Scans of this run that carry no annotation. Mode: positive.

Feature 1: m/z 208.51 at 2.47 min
Dominant [above 50% of base peak]: 191.096. Major [15-50%]: 104.939 / 131.012 / 180.030 / 184.965 / 190.061 / 202.898. Minor [4-15%]: 80.928 / 94.961 / 110.123 / 123.017 / 148.015 / 151.965 / 162.019 / 166.148 / 171.161 / 181.057 / 192.094.

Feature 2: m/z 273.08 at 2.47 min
Dominant [above 50% of base peak]: 255.081 / 263.890. Major [15-50%]: 191.903 / 213.152 / 229.234 / 241.164 / 242.808 / 245.073 / 251.105 / 256.025. Minor [4-15%]: 175.182 / 196.800 / 227.116 / 236.173 / 243.790 / 260.083 / 260.775 / 271.249.

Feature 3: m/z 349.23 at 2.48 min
Dominant [above 50% of base peak]: 290.268 / 339.899. Major [15-50%]: 245.189 / 276.337 / 281.062 / 288.896 / 303.156 / 310.273 / 314.168 / 316.096 / 317.230 / 326.766 / 331.202 / 332.164 / 334.939 / 335.944 / 337.068 / 342.760.

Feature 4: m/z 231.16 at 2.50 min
Dominant [above 50% of base peak]: 71.937. Major [15-50%]: 132.068 / 137.003 / 154.845 / 184.986 / 203.170 / 212.998. Minor [4-15%]: 86.003 / 175.098 / 186.166 / 199.171 / 220.242. Trace [below 4%]: 146.874 / 171.839 / 187.106 / 217.141 / 221.074 / 222.840.

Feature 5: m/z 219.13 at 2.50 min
Dominant [above 50% of base peak]: 124.935. Major [15-50%]: 141.853 / 173.020 / 191.076 / 195.935 / 201.075. Minor [4-15%]: 101.854 / 130.010 / 148.162 / 149.165 / 158.982 / 163.032 / 176.030 / 177.088 / 202.024 / 203.077 / 211.078. Trace [below 4%]: 83.974.

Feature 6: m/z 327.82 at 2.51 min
Dominant [above 50% of base peak]: 318.354. Major [15-50%]: 295.085 / 305.105 / 309.138 / 312.251 / 319.314. Minor [4-15%]: 211.935 / 233.057 / 234.071 / 268.172 / 269.737 / 295.767 / 304.244 / 305.911 / 310.176 / 313.071 / 321.783 / 324.203.

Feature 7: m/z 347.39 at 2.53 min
Dominant [above 50% of base peak]: 288.114. Major [15-50%]: 244.058 / 314.122 / 317.122. Minor [4-15%]: 255.158 / 257.033 / 269.135 / 270.132 / 279.109 / 289.180 / 332.038. Trace [below 4%]: 245.160 / 258.105 / 296.163 / 301.117 / 315.198 / 329.064 / 337.874.

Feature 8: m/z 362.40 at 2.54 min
Dominant [above 50% of base peak]: 230.969 / 246.921 / 344.139 / 353.031 / 353.947. Major [15-50%]: 212.959 / 229.146 / 304.934 / 311.748 / 313.849 / 318.219 / 328.264 / 330.018 / 331.292 / 340.010 / 343.093 / 346.337 / 347.277.

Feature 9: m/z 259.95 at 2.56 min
Dominant [above 50% of base peak]: 147.063 / 241.998. Major [15-50%]: 104.982 / 129.114 / 231.994 / 236.876 / 243.025 / 248.123 / 250.868. Minor [4-15%]: 130.045 / 177.876 / 202.076 / 217.133 / 229.252 / 244.064 / 244.951 / 249.788 / 254.001.

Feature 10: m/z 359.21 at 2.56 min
Dominant [above 50% of base peak]: 228.156 / 341.121 / 350.025. Major [15-50%]: 129.032 / 147.031 / 189.005 / 246.264 / 269.165 / 270.017 / 301.333 / 312.912 / 327.166 / 329.033 / 330.725 / 335.768 / 337.153 / 342.237 / 347.302.

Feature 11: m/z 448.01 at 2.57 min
Dominant [above 50% of base peak]: 429.250 / 438.949 / 442.398. Major [15-50%]: 285.178 / 365.819 / 366.858 / 382.822 / 390.031 / 404.358 / 424.953 / 426.669 / 430.194 / 432.512 / 433.873 / 435.049 / 437.465 / 438.119 / 441.342.

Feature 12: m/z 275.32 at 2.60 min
Dominant [above 50% of base peak]: 159.047 / 161.063 / 239.096 / 257.097 / 269.137. Major [15-50%]: 105.009 / 115.967 / 132.980 / 144.991 / 147.053 / 173.215 / 215.114 / 229.057 / 246.864 / 252.093 / 266.058 / 266.942 / 269.937.

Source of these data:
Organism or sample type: Okeania plumata
Mass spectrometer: LTQ Advantage Max spectrometer
This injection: material: cyanobacteria; method: LTQ Advantage Max
Title: Cyanobacteria, Okeania plumata
Repository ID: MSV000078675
